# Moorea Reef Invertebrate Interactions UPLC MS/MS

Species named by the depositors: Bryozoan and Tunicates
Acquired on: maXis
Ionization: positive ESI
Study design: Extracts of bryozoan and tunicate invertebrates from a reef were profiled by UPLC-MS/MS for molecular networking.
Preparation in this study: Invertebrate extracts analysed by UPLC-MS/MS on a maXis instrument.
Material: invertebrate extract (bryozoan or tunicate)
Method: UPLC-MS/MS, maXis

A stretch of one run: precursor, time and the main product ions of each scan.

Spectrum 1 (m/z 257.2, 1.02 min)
- strong [30-100%]: 121.0, 128.7, 134.0, 143.5, 146.0, 153.0, 165.0, 175.0, 183.9, 186.9, 193.9, 194.9, 195.9, 200.9, 203.9, 203.9, 213.9, 221.9, 231.0, 234.9, 236.9, 237.3, 237.9, 253.0, 255.0, 257.0
- medium [10-30%]: 131.0, 136.9, 168.6, 176.5, 186.0, 205.0, 216.9, 220.9, 227.0, 230.9

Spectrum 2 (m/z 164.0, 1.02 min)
- strong [30-100%]: 108.0, 112.0, 117.0, 119.0, 125.0, 127.9, 133.1, 134.0, 134.1, 134.9, 135.0, 143.0, 157.0
- medium [10-30%]: 98.0, 98.0, 116.0, 116.9, 120.1, 126.0, 134.1, 136.9, 137.0, 139.1, 140.0, 159.0, 161.1
- weak [0-10%]: 135.2, 143.6

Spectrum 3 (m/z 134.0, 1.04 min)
- strong [30-100%]: 89.0, 107.9, 108.0, 116.9, 120.9, 123.0

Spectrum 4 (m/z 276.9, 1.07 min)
- strong [30-100%]: 48.2, 82.3, 116.9, 117.9, 123.0, 131.0, 134.9, 136.0, 137.1, 139.0, 143.0, 149.0, 171.0, 180.9, 194.9, 196.5, 198.0, 198.9, 200.9, 201.0, 212.9, 212.9, 216.9, 217.0, 217.4, 226.9, 234.5, 234.9, 237.0, 243.0, 246.4, 252.1, 252.9, 253.0
- medium [10-30%]: 205.9, 237.5

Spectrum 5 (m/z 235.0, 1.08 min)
- strong [30-100%]: 198.9, 200.9, 216.9, 235.0
- medium [10-30%]: 70.7, 85.5, 116.0, 116.9, 118.9, 129.0, 131.0, 134.9, 135.6, 151.0, 154.9, 154.9, 158.9, 158.9, 159.0, 160.9, 164.9, 166.9, 168.0, 169.0, 174.5, 178.9, 180.9, 188.7, 188.9, 193.9, 197.0, 211.0, 218.9, 219.9, 233.2, 235.0

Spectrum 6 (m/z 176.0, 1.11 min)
- strong [30-100%]: 49.1, 125.5, 134.5, 139.0, 157.0, 176.0
- medium [10-30%]: 98.0, 113.0, 116.9, 121.0, 121.8, 123.0, 131.0, 135.0, 135.9, 139.9, 140.9, 141.0, 152.8, 158.0, 159.0, 160.0, 166.9, 172.0
- weak [0-10%]: 157.3

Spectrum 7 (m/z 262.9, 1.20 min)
- strong [30-100%]: 98.0, 116.0, 125.5, 140.9, 145.1, 152.9, 156.2, 175.9, 182.9, 191.0, 198.9, 204.9, 208.9, 216.9, 218.9, 220.9, 228.9, 233.2, 234.7, 234.9, 238.0, 244.9, 255.0
- medium [10-30%]: 57.1, 75.4, 154.8, 171.2, 172.2, 186.0, 193.0, 198.1, 237.0, 242.9
- weak [0-10%]: 200.2, 255.6

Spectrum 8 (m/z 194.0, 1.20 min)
- strong [30-100%]: 116.9, 134.0, 134.7, 134.9, 136.9, 139.0, 143.9, 153.0, 159.0, 160.9, 164.0, 165.0, 171.0, 173.0, 178.9
- medium [10-30%]: 169.0, 170.2, 177.0
- weak [0-10%]: 130.4

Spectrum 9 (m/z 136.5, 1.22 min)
- strong [30-100%]: 47.2, 53.0, 116.5, 116.9, 125.5, 126.0, 132.0, 134.0, 134.9, 135.0
- medium [10-30%]: 125.0

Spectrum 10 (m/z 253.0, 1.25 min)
- strong [30-100%]: 198.9, 216.9, 234.9, 235.9, 236.9, 253.0
- medium [10-30%]: 78.8, 90.1, 96.9, 114.0, 117.8, 122.1, 126.9, 138.8, 150.9, 157.0, 159.0, 160.0, 161.8, 165.9, 171.9, 175.0, 180.9, 187.0, 190.9, 196.9, 199.9, 201.9, 203.9, 210.9, 213.0, 214.9, 215.9, 217.9, 234.0, 237.9

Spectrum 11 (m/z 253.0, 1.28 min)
- strong [30-100%]: 216.9, 235.0, 235.9
- medium [10-30%]: 69.3, 95.1, 96.1, 131.0, 131.2, 136.9, 140.9, 145.2, 152.9, 164.0, 167.9, 175.0, 175.5, 183.3, 183.9, 186.9, 195.4, 195.9, 198.9, 200.9, 203.9, 212.4, 212.9, 212.9, 213.0, 218.9, 222.9, 229.5, 231.9, 232.9, 234.0, 234.7, 253.0

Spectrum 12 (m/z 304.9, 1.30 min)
- strong [30-100%]: 167.0, 172.1, 187.9, 196.9, 207.0, 209.1, 217.0, 230.9, 263.9, 265.0, 266.9
- medium [10-30%]: 111.3, 128.0, 153.0, 168.9, 188.1, 188.9, 222.4, 227.9, 230.9, 237.9, 245.9, 251.1, 270.9, 277.4, 286.9, 289.0
- weak [0-10%]: 236.9, 245.7, 254.9, 271.0

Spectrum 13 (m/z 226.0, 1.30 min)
- strong [30-100%]: 106.0, 121.0, 123.0, 140.0, 144.9, 153.0, 157.0, 167.0, 175.0, 176.9, 178.9, 203.9, 210.9
- medium [10-30%]: 60.4, 92.2, 113.0, 118.9, 119.0, 134.9, 139.0, 141.0, 157.0, 169.9, 169.9, 182.0, 183.0, 185.0, 185.9, 187.4, 202.0, 222.2
- weak [0-10%]: 167.8, 169.3

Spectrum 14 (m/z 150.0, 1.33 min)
- strong [30-100%]: 67.2, 105.1, 116.9, 134.9, 138.9
- medium [10-30%]: 107.0

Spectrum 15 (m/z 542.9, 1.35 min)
- strong [30-100%]: 285.4, 324.9, 339.5, 343.8, 348.4, 348.5, 368.5, 385.5, 386.7, 395.5, 396.3, 403.8, 411.8, 413.9, 425.4, 425.9, 428.8, 428.9, 437.1, 448.9, 450.8, 466.9
- medium [10-30%]: 70.7, 336.5, 342.2, 366.8, 367.8, 393.1, 396.8, 410.8, 430.9, 432.4, 442.5, 446.9, 447.9
- weak [0-10%]: 403.9

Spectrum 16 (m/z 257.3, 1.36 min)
- strong [30-100%]: 57.6, 58.9, 102.6, 111.7, 125.0, 128.9, 162.0, 167.9, 183.9, 194.9, 198.9, 199.9, 212.9, 213.9, 218.9, 234.9, 236.9, 237.9, 253.0, 255.0
- medium [10-30%]: 98.0, 134.9, 140.9, 158.9, 170.0, 185.9, 195.0, 200.9, 201.9, 204.9, 208.4, 214.9, 216.9, 216.9, 248.9
- weak [0-10%]: 214.1

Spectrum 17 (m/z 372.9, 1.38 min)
- strong [30-100%]: 298.5, 299.9, 318.9, 336.9, 354.9
- medium [10-30%]: 106.3, 149.0, 187.1, 220.1, 246.9, 255.4, 256.9, 275.9, 279.9, 282.7, 292.9, 297.0, 300.0, 300.5, 304.9, 313.2, 319.9, 333.9, 334.9, 346.9, 348.9, 352.9, 354.9, 361.3, 372.9, 373.2
- weak [0-10%]: 143.3, 219.2, 338.9, 356.9, 373.2

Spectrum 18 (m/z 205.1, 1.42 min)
- strong [30-100%]: 67.4, 105.0, 121.0, 121.0, 122.9, 129.0, 132.1, 153.0, 157.0, 159.0, 175.0, 177.0, 178.9, 180.1, 202.1, 203.0
- medium [10-30%]: 200.7
- weak [0-10%]: 125.3

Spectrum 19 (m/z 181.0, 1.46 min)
- strong [30-100%]: 58.5, 91.1, 98.0, 100.9, 101.9, 102.0, 105.0, 114.0, 116.9, 117.0, 119.0, 125.1, 127.9, 128.9, 131.0, 131.0, 132.0, 134.9, 136.0, 142.0, 147.0, 151.0, 153.0, 159.0, 166.0, 175.0, 179.1
- medium [10-30%]: 47.6, 87.3, 116.1, 118.0, 124.9, 165.0, 166.7, 177.0

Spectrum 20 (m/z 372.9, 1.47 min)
- strong [30-100%]: 350.9, 354.9, 356.9
- medium [10-30%]: 55.0, 101.1, 196.9, 229.0, 230.9, 242.3, 269.9, 273.8, 288.9, 290.9, 292.0, 292.9, 295.8, 302.5, 314.9, 315.9, 316.9, 318.9, 319.9, 330.9, 336.0, 336.9, 338.9, 346.9, 348.9, 352.9, 360.2, 372.9, 373.2
- weak [0-10%]: 181.9, 336.9, 347.4, 357.1

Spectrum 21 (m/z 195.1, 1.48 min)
- strong [30-100%]: 70.2, 108.5, 116.9, 121.0, 131.0, 133.1, 134.9, 139.0, 149.0, 152.9, 154.0, 157.0, 159.0, 165.0, 170.0, 171.0, 175.0, 178.9, 189.0, 194.9
- medium [10-30%]: 71.5, 115.2, 149.0, 149.4, 172.0
- weak [0-10%]: 102.5

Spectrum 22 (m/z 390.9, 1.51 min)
- strong [30-100%]: 149.0, 242.9, 274.9, 290.9, 301.0, 303.9, 308.9, 314.0, 327.2, 330.1, 331.2, 346.0, 348.9, 350.9, 354.9, 357.9, 366.9, 370.9, 372.9, 375.9, 380.9, 390.9, 391.2
- medium [10-30%]: 59.3, 311.2, 355.9, 356.8, 368.9, 385.6

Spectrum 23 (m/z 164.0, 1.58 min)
- strong [30-100%]: 134.0, 143.0
- medium [10-30%]: 89.0, 90.0, 98.0, 107.0, 107.5, 116.0, 119.0, 123.0, 125.0, 126.0, 127.0, 127.4, 134.5, 134.9, 136.5, 153.0, 155.0, 157.0
- weak [0-10%]: 112.5, 117.9, 137.1, 143.1, 159.0

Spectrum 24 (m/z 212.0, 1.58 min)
- strong [30-100%]: 64.0, 89.0, 98.0, 105.0, 107.0, 116.0, 125.0, 125.5, 127.9, 134.0, 134.5, 134.9, 135.5, 135.9, 139.0, 143.0, 149.9, 153.0, 169.0, 173.0, 174.5, 175.0, 178.0, 196.9
- medium [10-30%]: 116.0, 126.2, 132.9, 134.1, 134.1, 134.2, 137.0, 143.6, 153.7, 157.0, 159.0, 177.4

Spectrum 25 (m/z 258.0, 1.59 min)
- strong [30-100%]: 83.0, 116.0, 116.1, 130.5, 134.0, 143.0, 144.0, 147.0, 158.9, 168.9, 175.0, 178.9, 183.9, 194.9, 199.9, 200.9, 212.9, 214.9, 216.9, 216.9, 217.4, 218.9, 228.9, 229.4, 230.9, 235.0, 236.9, 237.9, 244.9, 252.9, 254.0
- medium [10-30%]: 116.9, 151.9, 195.0, 201.9, 225.1

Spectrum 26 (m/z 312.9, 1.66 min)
- strong [30-100%]: 126.7, 150.1, 185.9, 194.0, 198.9, 205.9, 226.1, 226.9, 228.9, 231.4, 236.9, 252.9, 258.9, 260.9, 261.4, 261.9, 273.9, 275.9, 276.9, 277.9, 284.9, 286.1, 287.9, 291.4, 291.9, 294.9, 296.9, 299.9, 312.9
- medium [10-30%]: 105.1, 185.4, 227.9, 237.1, 265.4, 278.9, 295.9

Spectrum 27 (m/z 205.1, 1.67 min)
- strong [30-100%]: 98.0, 105.0, 117.0, 134.9, 157.0, 165.0, 175.0, 175.0, 178.4, 183.0, 191.0, 193.0
- medium [10-30%]: 53.6, 103.0, 107.1, 121.0, 139.0, 141.0, 141.0, 158.0, 167.0, 175.6
- weak [0-10%]: 160.9

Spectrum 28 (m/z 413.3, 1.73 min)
- strong [30-100%]: 119.1, 182.0, 182.7, 198.0, 219.1, 296.9, 297.9, 299.8, 310.9, 320.9, 328.9, 329.8, 334.9, 340.9, 340.9, 342.3, 352.9, 354.9, 358.4, 368.9, 390.4, 391.3, 395.2
- medium [10-30%]: 265.9, 318.8, 334.2, 334.8, 334.9, 336.2, 340.4, 349.2, 357.8, 368.5, 375.9, 378.9, 388.3

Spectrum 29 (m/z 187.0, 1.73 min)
- strong [30-100%]: 100.0, 105.0, 116.9, 124.8, 128.6, 134.5, 134.9, 135.0, 139.0, 139.0, 141.0, 143.0, 149.0, 153.0, 153.9, 156.0, 159.0, 159.0, 169.0, 175.0, 175.0, 175.0
- medium [10-30%]: 98.0, 128.0, 134.0, 157.0, 157.0, 175.0, 185.0
- weak [0-10%]: 128.4

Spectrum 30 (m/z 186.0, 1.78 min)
- strong [30-100%]: 97.2, 99.0, 107.0, 116.0, 134.0, 134.9, 139.0, 143.0, 144.0, 152.0, 175.0
- medium [10-30%]: 62.3, 88.4, 98.0, 99.0, 105.0, 106.0, 116.9, 121.0, 123.0, 125.0, 126.0, 126.2, 135.9, 141.0, 145.9, 153.0, 157.0, 158.1, 159.0, 164.0, 165.0, 167.0, 177.0
- weak [0-10%]: 99.9, 177.0

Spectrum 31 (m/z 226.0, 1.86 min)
- strong [30-100%]: 96.0, 105.0, 115.0, 121.0, 144.9, 157.0, 164.0, 167.0, 175.0, 176.0, 185.0, 200.9
- medium [10-30%]: 58.0, 61.9, 132.0, 134.9, 135.2, 139.0, 141.0, 167.9, 168.9, 174.9, 181.9, 187.0, 205.0
- weak [0-10%]: 123.0, 175.5, 197.4

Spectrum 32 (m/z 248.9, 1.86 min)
- strong [30-100%]: 131.0, 134.9, 172.9, 173.9, 178.0, 192.9, 195.9, 208.4, 208.9, 212.9, 215.9, 218.9, 230.9, 232.9, 237.0
- medium [10-30%]: 49.0, 158.9, 160.9
- weak [0-10%]: 174.6

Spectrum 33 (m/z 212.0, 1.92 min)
- strong [30-100%]: 98.0, 116.0, 134.0, 139.0, 143.0, 143.5, 144.0, 157.0, 173.5, 175.0, 185.4
- medium [10-30%]: 107.0, 112.8, 113.1, 120.9, 123.0, 123.1, 123.2, 124.0, 125.0, 134.5, 136.9, 141.0, 145.9, 152.9, 155.0, 162.5, 164.0, 164.5, 165.0, 169.0, 171.0, 173.0, 173.0, 177.0, 194.9

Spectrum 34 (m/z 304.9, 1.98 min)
- strong [30-100%]: 115.0, 131.1, 136.9, 153.0, 170.5, 180.8, 189.9, 194.9, 222.4, 227.9, 242.1, 244.9, 245.9, 247.9, 250.8, 260.9, 261.0, 263.9, 264.9, 265.9, 274.9, 279.2, 281.4, 281.9, 284.3, 285.1, 286.9, 293.9
- medium [10-30%]: 156.8, 213.9, 233.2, 233.4, 265.8, 267.4, 287.9, 303.2

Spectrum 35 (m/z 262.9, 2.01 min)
- strong [30-100%]: 116.0, 135.9, 139.0, 143.0, 153.0, 156.5, 164.9, 165.9, 178.9, 185.0, 186.9, 198.3, 198.9, 199.9, 203.9, 216.9, 218.9, 221.9, 228.9, 234.9, 246.9, 253.0
- medium [10-30%]: 134.9, 144.0, 155.5, 167.9, 176.9, 199.2, 199.4, 201.0, 205.0, 215.0, 233.9, 239.0, 244.9, 262.9

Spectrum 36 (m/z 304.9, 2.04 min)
- strong [30-100%]: 147.0, 187.9, 194.9, 222.0, 227.9, 237.9, 243.9, 254.9, 263.9, 265.9, 267.2, 283.9, 303.3
- medium [10-30%]: 181.1, 191.1, 194.1, 195.1, 230.9, 231.9, 245.9, 248.9, 260.9, 264.9, 281.9, 286.9

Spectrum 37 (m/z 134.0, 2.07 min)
- strong [30-100%]: 89.0, 98.0, 107.0, 116.0, 116.9, 122.0, 125.0, 134.0
- medium [10-30%]: 65.4
- weak [0-10%]: 96.3, 118.5, 134.3

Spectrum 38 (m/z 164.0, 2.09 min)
- strong [30-100%]: 85.0, 89.0, 99.5, 100.9, 116.0, 120.1, 120.9, 121.1, 123.1, 125.0, 126.0, 126.7, 134.0, 134.9, 136.9, 143.0, 146.0, 148.0, 149.1, 152.9, 156.5, 157.0, 164.0
- medium [10-30%]: 98.0, 138.9, 143.5, 145.5, 155.0
- weak [0-10%]: 98.5, 108.5, 115.9, 116.6

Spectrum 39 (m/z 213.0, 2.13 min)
- strong [30-100%]: 89.0, 98.0, 98.1, 107.0, 108.0, 116.0, 123.0, 125.0, 126.0, 134.0, 134.5, 134.9, 136.0, 143.0, 157.0, 173.0, 185.4, 194.9
- medium [10-30%]: 120.9, 127.9, 134.3, 136.9, 141.0, 145.5, 148.9, 153.0, 155.9, 169.0, 170.9, 175.0, 176.9, 185.0, 205.0
- weak [0-10%]: 135.9

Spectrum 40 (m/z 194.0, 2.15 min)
- strong [30-100%]: 116.9, 121.0, 155.0, 188.9
- medium [10-30%]: 132.9, 134.9, 137.0, 138.1, 153.0, 159.0, 163.0, 171.0, 186.9
